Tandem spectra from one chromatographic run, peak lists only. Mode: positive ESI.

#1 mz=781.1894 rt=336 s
strong (>30%): 781.1970
medium (5-30%): 184.0739
weak (<5%): 185.0750 283.0512 355.0641 356.0711 357.0690 358.0711 359.0575 372.0997 373.0970 374.1018 375.0926 432.0906 433.0776 448.1267 450.1099 746.1969

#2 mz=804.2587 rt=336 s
strong (>30%): 184.0740 804.2632
weak (<5%): 503.1016 745.4411

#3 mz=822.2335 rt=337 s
strong (>30%): 59.0631
medium (5-30%): 791.0375

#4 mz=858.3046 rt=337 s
strong (>30%): 685.0546 858.3113
medium (5-30%): 59.0623 100.1133 522.9507 534.9758 596.9767
weak (<5%): 135.0626 262.0437 597.0092 673.0513 685.0347 685.0809 712.5468 751.0988 799.5947

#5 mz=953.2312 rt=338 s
strong (>30%): 195.0352 953.2258
medium (5-30%): 116.9722 469.3499
weak (<5%): 184.0765 711.5375

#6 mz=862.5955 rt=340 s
strong (>30%): 804.5512
medium (5-30%): 184.0726 845.4770 845.5504
weak (<5%): 219.1717 408.2101 538.5272 585.5424 594.4600 698.5441 711.5645 718.4673 733.4087 777.4943 777.5307 801.9437 802.5102 844.6169

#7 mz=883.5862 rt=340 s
strong (>30%): 689.5602
medium (5-30%): 100.1129 184.0729
weak (<5%): 469.3807 699.5908 825.5666 866.4200

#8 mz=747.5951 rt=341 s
strong (>30%): 184.0735 689.5573 747.6006
weak (<5%): 124.9988 195.0342 465.3421 491.3611 671.5328 729.5688 729.6024 741.5426

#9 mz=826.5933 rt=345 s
strong (>30%): 808.5811 826.5869
medium (5-30%): 184.0736
weak (<5%): 643.4658 767.4571

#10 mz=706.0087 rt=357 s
strong (>30%): 184.0733 185.0763
medium (5-30%): 186.0774
weak (<5%): 86.0975 124.9995 687.5710 703.3226

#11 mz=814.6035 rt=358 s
strong (>30%): 756.5516
medium (5-30%): 184.0730 814.6036

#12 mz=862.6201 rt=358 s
strong (>30%): 520.5060 844.6104 862.6163
medium (5-30%): 264.2688 502.4961 538.5178 802.5370 804.5526
weak (<5%): 184.0711 252.2702 282.2779 490.5011 504.5095 682.5634 700.5861 841.9332

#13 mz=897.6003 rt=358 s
strong (>30%): 703.5723
medium (5-30%): 184.0727 897.5963
weak (<5%): 685.5596

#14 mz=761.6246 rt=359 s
strong (>30%): 703.5739
medium (5-30%): 184.0735 761.6223

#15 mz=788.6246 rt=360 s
strong (>30%): 788.6243
medium (5-30%): 184.0737 647.5015 730.5388
weak (<5%): 603.5350 770.6080 780.5548 786.1061

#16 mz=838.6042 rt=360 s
strong (>30%): 780.5519
medium (5-30%): 184.0738 838.6026

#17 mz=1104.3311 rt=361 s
strong (>30%): 703.5761 725.5568 1104.3259
medium (5-30%): 184.0747 666.4846 704.5416 726.5443 727.5533 780.5291 780.5583 802.5313
weak (<5%): 542.4909 543.4865 667.4808 685.5581 704.5784 779.5204 802.5533

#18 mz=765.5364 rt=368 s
strong (>30%): 624.5049 765.5344
medium (5-30%): 184.0730 707.5396
weak (<5%): 185.0768 337.2726 338.2781 339.2888 340.2908 580.5289 622.4873 623.5004 706.5396 725.5338 725.5640 726.5627 756.5558 757.5562

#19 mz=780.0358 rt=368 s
strong (>30%): 184.0727
medium (5-30%): 596.4697 720.4636
weak (<5%): 86.0971 124.9993 574.4896 595.4631 597.4913 693.4991 720.4987 725.5762 752.5707 753.5750 756.5392 758.5726 778.0604 778.5346

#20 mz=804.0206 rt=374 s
strong (>30%): 184.0732 782.5684 783.5665
medium (5-30%): 185.0755 784.5751
weak (<5%): 125.0000 744.5524 745.5471 781.5552

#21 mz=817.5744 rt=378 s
strong (>30%): 759.5720
medium (5-30%): 184.0731 758.5679 783.5744 784.5650 806.5641
weak (<5%): 185.0754 758.4799 769.4753 782.5718 785.5627 804.5463 807.5759 808.5533 808.5842 809.5739 810.5753

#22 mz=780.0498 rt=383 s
strong (>30%): 184.0735 758.5681 759.5705 760.5738
medium (5-30%): 185.0764
weak (<5%): 597.4855 721.4772

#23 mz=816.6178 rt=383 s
strong (>30%): 758.5690
medium (5-30%): 184.0737 816.6180

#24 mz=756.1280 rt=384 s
strong (>30%): 184.0723
weak (<5%): 125.0108 185.0771

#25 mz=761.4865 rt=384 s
strong (>30%): 184.0734 185.0763
medium (5-30%): 186.0775
weak (<5%): 124.9996 187.0804 759.1265

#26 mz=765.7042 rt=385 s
strong (>30%): 580.5365 624.5048
medium (5-30%): 184.0739 579.5345 623.5034
weak (<5%): 185.0778 313.2738 748.5462

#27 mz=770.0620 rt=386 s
strong (>30%): 184.0729 580.5334 758.5643 759.5688
medium (5-30%): 579.5312 581.5378 597.4825 598.4858 721.4734 722.4763 761.5769 770.0561
weak (<5%): 185.0766 478.3274 575.5018 760.5585 760.5886 762.5826

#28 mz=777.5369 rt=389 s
strong (>30%): 777.5430
medium (5-30%): 184.0734 478.3266 502.3285 649.4216 758.5662
weak (<5%): 443.2544 490.2912 503.3324 521.3026 575.5016 637.4246 649.9265 664.2511 737.4471 759.5704 760.5748 761.5704

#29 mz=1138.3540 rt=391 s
strong (>30%): 758.5670 759.5688
medium (5-30%): 184.0733 760.5747
weak (<5%): 185.0764

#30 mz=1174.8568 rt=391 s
strong (>30%): 758.5674 759.5677 782.5645 783.5682 784.5814 785.5821 806.5645 808.5820 1174.8494
medium (5-30%): 184.0736 746.5654 747.5768 760.5692 780.5449 781.5520 807.5695 809.5855 832.5866

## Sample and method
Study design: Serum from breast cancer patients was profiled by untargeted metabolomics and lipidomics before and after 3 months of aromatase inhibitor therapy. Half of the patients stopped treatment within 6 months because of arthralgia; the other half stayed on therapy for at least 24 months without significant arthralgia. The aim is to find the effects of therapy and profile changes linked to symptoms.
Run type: pooled QC
Method: positive mode
Study: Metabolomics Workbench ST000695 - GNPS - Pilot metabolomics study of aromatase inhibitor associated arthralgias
